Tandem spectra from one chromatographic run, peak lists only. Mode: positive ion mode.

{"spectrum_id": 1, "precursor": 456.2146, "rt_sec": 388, "productMz": [98.985,119.085,148.003,155.085,168.936,177.171,183.115,223.999,265.071,287.233,308.223,414.197,454.180,456.217], "y": [48,44,47,44,47,55,45,60,50,48,46,161,57,999]}

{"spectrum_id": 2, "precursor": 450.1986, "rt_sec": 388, "productMz": [104.112,220.936,255.019,258.966,270.035,272.027,278.046,313.183,314.195,331.196,333.206,356.238,432.184,450.200], "y": [42,40,41,40,44,45,69,49,55,67,40,41,107,999]}

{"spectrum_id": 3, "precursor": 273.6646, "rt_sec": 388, "productMz": [104.107,111.042,112.991,118.922,154.940,162.949,167.047,172.951,180.959,184.074,192.957,210.965,226.014,254.992], "y": [891,261,626,294,302,552,306,350,589,999,354,410,548,306]}

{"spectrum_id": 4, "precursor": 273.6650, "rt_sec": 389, "productMz": [104.106,112.024,112.992,129.992,136.929,154.943,162.946,180.957,184.074,198.965,236.991,240.029,243.129,258.050], "y": [775,146,469,138,181,307,158,262,999,296,173,205,142,203]}

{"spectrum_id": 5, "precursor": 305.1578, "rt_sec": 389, "productMz": [130.026,146.992,161.098,181.050,193.040,195.991,196.951,210.969,257.133,272.152,272.973,280.959,287.174,305.160], "y": [85,96,93,86,80,82,96,83,99,85,80,92,92,999]}

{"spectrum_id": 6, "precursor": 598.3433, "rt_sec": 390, "productMz": [104.106,157.094,167.066,295.168,421.076,436.193,449.236,471.286,472.281,473.293,530.355,531.446,532.339,595.314], "y": [533,138,143,189,140,171,336,999,375,240,247,135,224,138]}

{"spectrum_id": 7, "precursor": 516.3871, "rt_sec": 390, "productMz": [104.107,146.981,294.696,298.865,353.681,356.682,415.257,445.266,457.270,459.285,460.287,461.295,464.340,516.386], "y": [453,86,48,46,46,52,48,59,68,999,307,67,47,145]}

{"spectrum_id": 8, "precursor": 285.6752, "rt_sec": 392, "productMz": [104.108,112.991,130.999,136.931,162.947,180.956,184.075,192.959,208.004,210.969,228.980,236.982,254.996,268.167], "y": [567,591,506,310,270,377,999,539,285,549,331,506,349,723]}

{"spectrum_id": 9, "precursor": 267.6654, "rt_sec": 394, "productMz": [98.983,104.106,112.991,118.924,124.999,154.939,162.947,180.955,184.073,192.959,210.970,228.980,254.992,258.049], "y": [253,663,616,338,170,163,213,357,999,602,354,519,210,229]}

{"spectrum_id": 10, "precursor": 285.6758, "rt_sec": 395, "productMz": [104.106,112.015,112.991,124.055,124.997,162.950,184.075,210.971,228.982,242.091,254.994,271.096,277.181,280.077], "y": [999,257,983,273,249,538,770,401,514,321,445,437,530,289]}

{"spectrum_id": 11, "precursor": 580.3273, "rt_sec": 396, "productMz": [104.107,162.948,184.071,207.148,236.984,279.167,302.080,449.242,459.283,475.249,476.234,493.252,521.265,546.335], "y": [999,158,224,135,135,133,168,135,203,304,133,139,195,133]}

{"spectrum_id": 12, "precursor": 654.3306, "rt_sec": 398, "productMz": [142.936,167.982,300.947,318.890,339.209,362.927,365.135,459.282,460.288,518.356,519.361,537.343,567.210,630.838], "y": [115,129,111,121,113,121,193,407,179,999,189,113,115,137]}

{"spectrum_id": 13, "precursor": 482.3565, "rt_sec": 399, "productMz": [104.107,105.114,125.000,168.080,184.074,185.072,341.306,342.302,404.310,420.209,421.215,480.211,480.382,482.357], "y": [999,141,159,234,535,144,301,190,106,163,154,331,290,212]}

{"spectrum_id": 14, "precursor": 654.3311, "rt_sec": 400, "productMz": [104.106,200.951,294.239,307.225,309.160,319.228,335.138,339.194,459.284,481.220,511.189,518.360,587.309,652.353], "y": [271,158,210,213,158,191,171,181,398,178,181,999,145,191]}

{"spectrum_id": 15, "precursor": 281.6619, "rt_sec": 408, "productMz": [104.105,109.103,113.992,125.002,132.017,149.023,162.946,173.129,184.075,185.089,238.970,240.097,254.995,273.000], "y": [350,282,273,269,295,376,418,273,999,265,286,312,265,295]}

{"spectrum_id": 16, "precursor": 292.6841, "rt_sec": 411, "productMz": [104.105,125.001,141.027,154.939,183.147,184.076,208.005,210.965,222.019,228.978,236.979,254.140,254.985,275.181], "y": [970,599,580,571,542,542,561,561,542,542,809,638,999,552]}

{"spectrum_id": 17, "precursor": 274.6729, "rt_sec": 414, "productMz": [104.106,112.991,131.000,136.930,162.948,180.954,184.075,192.957,198.971,210.965,228.978,236.984,240.031,254.992], "y": [999,972,296,451,759,859,821,343,358,908,397,518,387,333]}

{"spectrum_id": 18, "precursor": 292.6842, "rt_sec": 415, "productMz": [104.107,112.990,131.001,136.929,158.037,162.946,167.045,180.955,184.072,192.958,210.966,226.019,254.993,275.178], "y": [845,660,231,196,275,543,235,306,999,483,580,221,308,458]}

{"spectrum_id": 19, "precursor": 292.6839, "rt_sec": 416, "productMz": [104.107,112.993,124.999,136.932,154.940,162.949,180.954,184.075,192.957,210.969,228.978,240.033,275.175,284.182], "y": [897,542,381,243,328,226,324,999,271,522,214,243,330,257]}

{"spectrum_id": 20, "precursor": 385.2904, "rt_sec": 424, "productMz": [111.045,120.989,196.133,220.105,260.975,280.922,292.133,303.185,308.045,323.198,337.218,343.231,383.395,385.292], "y": [131,118,127,111,105,93,122,136,138,98,96,147,91,999]}

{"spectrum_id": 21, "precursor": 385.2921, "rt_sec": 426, "productMz": [119.016,124.994,177.034,183.039,184.037,221.095,237.990,243.005,266.079,274.950,294.317,323.305,324.326,385.290], "y": [82,82,97,114,118,111,116,75,80,92,77,90,82,999]}

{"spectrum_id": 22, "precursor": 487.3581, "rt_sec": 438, "productMz": [104.105,128.953,154.058,207.102,240.903,288.342,352.211,357.200,367.237,421.200,459.276,475.314,485.359,487.363], "y": [184,151,149,170,186,186,157,138,138,154,146,167,138,999]}

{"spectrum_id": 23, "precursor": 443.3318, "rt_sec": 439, "productMz": [90.975,146.951,187.021,189.123,236.964,263.179,317.204,324.907,326.181,334.894,358.224,407.148,441.302,443.332], "y": [98,93,116,82,88,84,84,91,149,100,79,81,81,999]}

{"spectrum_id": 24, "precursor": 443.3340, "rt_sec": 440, "productMz": [131.088,147.108,173.003,219.099,224.932,238.933,244.926,261.132,300.201,330.867,351.081,367.268,441.237,443.337], "y": [123,96,81,86,81,94,123,157,102,140,77,84,84,999]}

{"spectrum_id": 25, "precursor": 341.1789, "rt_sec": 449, "productMz": [110.974,111.982,133.101,147.047,153.025,161.069,175.119,184.036,193.050,211.064,223.064,251.099,281.112,341.181], "y": [136,154,195,133,141,144,139,142,182,163,154,133,128,999]}

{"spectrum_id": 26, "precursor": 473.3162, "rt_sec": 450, "productMz": [109.102,131.088,135.115,147.114,149.131,161.129,181.126,247.174,303.231,341.179,342.184,345.176,346.179,359.189], "y": [78,44,61,68,64,70,77,52,114,999,309,44,44,103]}

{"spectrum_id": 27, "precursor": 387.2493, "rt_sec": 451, "productMz": [107.083,183.031,184.048,190.046,195.070,204.937,210.149,211.076,229.061,241.074,277.218,341.179,342.176,360.197], "y": [181,85,83,81,82,85,79,89,83,82,88,999,98,128]}

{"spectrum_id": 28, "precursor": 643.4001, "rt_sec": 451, "productMz": [218.923,308.688,323.209,325.195,341.180,341.379,342.184,344.194,359.183,372.919,414.847,425.153,426.155,641.401], "y": [88,103,93,157,999,88,247,90,119,82,82,87,96,108]}

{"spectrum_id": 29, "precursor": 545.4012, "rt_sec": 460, "productMz": [104.106,159.968,176.991,184.083,232.918,417.230,420.358,445.204,499.313,500.318,503.180,503.314,529.333,545.408], "y": [211,197,187,197,197,169,176,166,432,180,169,211,221,999]}

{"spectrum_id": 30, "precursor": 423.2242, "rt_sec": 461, "productMz": [124.944,149.017,150.991,158.958,220.945,237.171,297.234,328.252,354.157,384.289,385.151,397.338,421.178,423.227], "y": [127,121,141,98,83,107,173,176,83,92,81,83,193,999]}

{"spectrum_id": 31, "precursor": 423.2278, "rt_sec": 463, "productMz": [109.063,118.023,124.939,146.988,155.008,211.154,219.182,293.176,311.190,348.156,358.228,361.259,421.309,423.222], "y": [137,128,116,121,130,156,105,109,175,102,109,126,123,999]}

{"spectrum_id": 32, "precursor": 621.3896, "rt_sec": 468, "productMz": [104.110,209.077,244.985,262.904,288.924,353.262,367.200,448.296,460.839,467.284,478.866,610.949,619.413,621.392], "y": [132,152,132,132,132,150,134,195,129,223,142,127,193,999]}

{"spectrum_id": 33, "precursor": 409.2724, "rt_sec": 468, "productMz": [97.080,137.096,187.144,203.018,281.179,282.184,293.222,300.185,341.225,343.264,365.208,367.188,394.938,409.272], "y": [175,162,155,132,149,122,119,215,165,175,175,149,146,999]}

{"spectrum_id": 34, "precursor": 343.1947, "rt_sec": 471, "productMz": [110.977,123.008,123.115,124.991,128.984,135.117,165.024,175.042,178.031,183.035,201.038,211.090,323.180,343.195], "y": [161,216,182,193,346,289,273,224,252,182,307,247,166,999]}

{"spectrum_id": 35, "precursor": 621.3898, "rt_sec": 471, "productMz": [161.014,191.110,208.134,226.942,291.164,301.151,324.684,327.225,349.211,350.876,351.237,469.310,619.404,621.392], "y": [109,100,114,127,118,103,101,151,444,140,118,109,144,999]}

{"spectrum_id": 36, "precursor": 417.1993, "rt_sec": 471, "productMz": [148.936,150.121,171.102,184.072,195.139,219.008,224.139,263.738,291.072,343.139,349.214,350.217,351.222,415.349], "y": [147,110,139,126,110,145,124,116,124,131,999,184,174,118]}

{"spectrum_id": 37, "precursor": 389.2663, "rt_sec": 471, "productMz": [135.115,149.026,160.127,198.131,237.088,253.154,313.155,343.195,344.196,345.201,346.246,350.208,361.199,362.206], "y": [103,100,107,101,93,115,108,999,328,95,123,96,230,122]}

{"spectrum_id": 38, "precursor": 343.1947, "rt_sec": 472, "productMz": [97.966,110.973,111.989,119.085,123.013,128.982,153.023,165.022,183.035,193.054,207.107,211.062,230.086,343.195], "y": [122,150,163,160,161,148,154,222,227,163,167,287,117,999]}

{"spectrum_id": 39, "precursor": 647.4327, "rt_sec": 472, "productMz": [104.103,293.150,327.217,340.886,343.148,343.196,344.198,345.199,345.231,347.186,355.104,361.205,362.209,553.438], "y": [19,19,67,20,20,999,282,77,29,34,19,379,98,18]}

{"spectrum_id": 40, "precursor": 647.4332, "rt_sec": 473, "productMz": [248.176,327.224,328.220,343.194,343.254,344.199,346.210,347.184,349.219,361.205,362.203,415.320,536.176,647.426], "y": [32,52,66,999,62,236,35,68,52,438,85,44,34,44]}

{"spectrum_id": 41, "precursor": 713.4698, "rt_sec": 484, "productMz": [165.137,283.011,289.150,304.906,372.896,379.228,380.236,381.223,381.282,438.878,508.870,509.194,578.176,589.139], "y": [172,175,191,159,200,999,172,255,200,175,153,172,159,191]}

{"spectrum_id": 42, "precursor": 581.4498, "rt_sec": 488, "productMz": [90.977,104.109,174.935,184.073,301.137,313.209,314.213,315.145,354.239,393.183,408.881,443.161,515.141,579.463], "y": [92,217,86,531,86,999,134,93,83,80,83,84,79,80]}

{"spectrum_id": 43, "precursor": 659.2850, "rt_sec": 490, "productMz": [104.109,226.954,335.211,338.037,343.201,349.207,351.226,352.236,375.251,423.161,487.184,496.336,547.335,659.286], "y": [46,55,49,47,51,45,192,60,56,50,48,98,46,999]}

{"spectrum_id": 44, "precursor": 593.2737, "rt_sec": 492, "productMz": [200.947,223.154,261.950,280.178,307.245,363.251,446.305,460.214,487.193,533.255,565.275,567.207,590.496,593.270], "y": [139,125,130,181,130,125,167,130,147,147,136,175,127,999]}

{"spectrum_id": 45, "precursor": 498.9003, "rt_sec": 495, "productMz": [158.968,175.032,226.952,233.081,294.941,349.207,362.931,363.232,365.310,415.248,431.186,444.830,496.847,497.319], "y": [194,90,999,112,100,100,126,222,132,94,128,126,88,276]}

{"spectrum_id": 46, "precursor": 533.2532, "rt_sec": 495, "productMz": [104.109,144.929,194.943,261.116,262.095,262.940,336.097,473.296,477.224,489.267,506.273,515.244,516.245,533.258], "y": [118,121,154,101,94,113,104,120,113,99,133,999,482,886]}

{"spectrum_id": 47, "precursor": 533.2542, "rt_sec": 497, "productMz": [104.110,107.966,128.955,194.934,399.208,473.298,500.205,505.258,515.244,516.249,517.251,531.359,531.398,533.254], "y": [116,114,111,130,104,106,121,101,717,336,104,140,170,999]}

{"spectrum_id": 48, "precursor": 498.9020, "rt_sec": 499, "productMz": [226.952,228.919,239.120,362.924,417.159,427.326,431.179,431.268,432.343,452.180,477.176,496.297,496.397,497.366], "y": [999,114,119,134,149,114,189,140,125,117,140,114,125,114]}

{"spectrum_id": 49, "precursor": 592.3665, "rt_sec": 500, "productMz": [135.006,158.950,167.982,352.925,378.319,418.910,431.322,448.384,474.845,531.318,532.320,548.542,589.273,592.366], "y": [110,98,216,106,104,106,98,106,112,497,339,129,114,999]}

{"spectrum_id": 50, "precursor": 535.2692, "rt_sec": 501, "productMz": [123.115,164.046,238.982,260.962,262.929,264.967,356.144,436.250,497.300,507.270,515.248,516.243,533.258,535.268], "y": [82,91,90,94,211,97,91,87,81,205,147,118,328,999]}

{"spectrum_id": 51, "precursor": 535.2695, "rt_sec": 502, "productMz": [93.029,123.119,173.079,194.930,226.957,262.924,440.810,474.294,489.277,497.308,507.271,515.219,533.251,535.267], "y": [123,108,82,96,95,95,87,95,106,103,175,83,206,999]}

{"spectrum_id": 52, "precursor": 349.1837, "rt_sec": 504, "productMz": [168.992,203.799,293.130,302.174,347.179,349.184], "y": [160,109,135,115,160,999]}

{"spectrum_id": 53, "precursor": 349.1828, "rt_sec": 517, "productMz": [107.085,144.085,149.031,170.107,189.172,244.923,343.235,349.182], "y": [131,123,134,151,136,92,87,999]}

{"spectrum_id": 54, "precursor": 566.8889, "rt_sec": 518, "productMz": [90.978,137.091,158.964,226.954,226.989,235.134,294.943,363.153,413.247,455.135,476.264,499.201,525.361,565.283], "y": [128,116,297,999,139,128,121,128,128,144,128,139,132,205]}

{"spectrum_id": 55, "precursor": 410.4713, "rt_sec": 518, "productMz": [138.987,158.963,186.218,191.141,214.132,242.289,244.736,299.233,321.211,337.291,341.246,353.093,391.212,410.473], "y": [123,129,123,131,144,225,107,123,129,165,144,139,110,999]}

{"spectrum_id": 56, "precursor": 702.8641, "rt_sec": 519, "productMz": [158.968,191.143,192.143,226.742,226.951,294.935,362.928,363.934,430.905,454.185,587.892,635.338,699.966,700.458], "y": [253,202,93,89,999,154,188,86,179,91,148,137,97,105]}

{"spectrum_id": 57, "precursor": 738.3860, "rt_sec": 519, "productMz": [109.098,168.085,179.105,226.962,229.088,262.920,265.959,277.191,305.208,381.293,400.904,548.253,654.448,738.386], "y": [105,103,125,144,103,133,103,125,111,133,140,117,119,999]}

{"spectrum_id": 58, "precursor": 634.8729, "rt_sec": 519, "productMz": [158.962,184.073,185.069,192.822,226.952,227.945,228.955,281.145,287.187,437.215,484.766,575.319,575.370,576.325], "y": [370,245,170,173,999,212,280,176,295,182,191,280,203,173]}

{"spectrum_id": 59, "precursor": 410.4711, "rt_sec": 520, "productMz": [109.100,159.078,179.182,189.095,214.245,237.216,239.992,242.279,257.163,269.228,301.105,363.137,379.155,410.472], "y": [140,98,125,146,101,111,120,166,125,98,116,144,131,999]}

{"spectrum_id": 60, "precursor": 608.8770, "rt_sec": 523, "productMz": [200.955,226.954,265.952,268.950,283.258,374.900,377.216,403.334,423.398,433.250,449.181,472.899,605.475,606.406], "y": [999,147,160,129,144,184,132,156,175,126,162,147,156,132]}

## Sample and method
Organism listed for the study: Scleractinia
Acquired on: maXis
Study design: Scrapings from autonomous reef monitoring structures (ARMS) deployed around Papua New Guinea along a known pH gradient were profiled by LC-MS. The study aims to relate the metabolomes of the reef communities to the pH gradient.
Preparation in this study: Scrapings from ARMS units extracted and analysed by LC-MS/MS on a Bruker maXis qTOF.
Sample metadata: setting: coral reef with pH gradient, Papua New Guinea; material: ARMS unit scrapings; method: maXis qTOF LC-MS
Study: Papua New Guinea pH gradient ARMS
